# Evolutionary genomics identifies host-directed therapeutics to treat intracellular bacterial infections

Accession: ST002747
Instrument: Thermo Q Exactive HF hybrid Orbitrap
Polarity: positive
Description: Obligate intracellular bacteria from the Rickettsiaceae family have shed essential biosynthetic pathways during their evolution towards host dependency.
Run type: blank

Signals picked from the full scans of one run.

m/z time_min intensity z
315.2530 0.41 7.2e5 1
267.1315 0.42 1.2e6 1
337.2348 0.42 1.1e6 1
226.9515 0.42 1.1e6 -
305.1569 0.42 8.2e5 -
388.2540 0.42 7.1e5 1
353.1571 0.42 6.1e5 -
432.2803 0.42 6.0e5 1
526.4316 0.42 6.0e5 1
482.4052 0.42 6.0e5 1
239.1489 0.43 1.3e7 1
261.1307 0.43 8.2e6 1
261.1117 0.43 6.2e6 1
317.1376 0.43 2.4e6 -
233.0786 0.43 2.2e6 -
283.1751 0.43 1.8e6 1
300.2016 0.43 1.5e6 1
260.1152 0.43 1.4e6 -
256.1754 0.43 1.2e6 1
344.2278 0.43 1.2e6 1
287.1271 0.43 7.6e5 -
231.1203 0.43 6.9e5 -
316.1414 0.43 6.8e5 -
438.3790 0.43 6.7e5 1
295.1153 0.43 5.9e5 -
240.1805 0.44 4.3e6 1
284.2066 0.44 1.3e6 1
287.1079 0.44 8.7e5 -
284.1873 0.45 1.5e6 1
290.1597 0.46 6.5e5 -
346.2223 0.47 3.1e6 1
268.1754 0.47 1.3e6 -
360.2016 0.47 1.2e6 1
336.2015 0.47 1.1e6 -
223.1541 0.47 1.0e6 -
237.1696 0.47 9.1e5 -
253.1645 0.47 8.9e5 -
306.1910 0.47 8.8e5 -
270.1911 0.47 6.9e5 -
227.1754 0.47 6.0e5 -
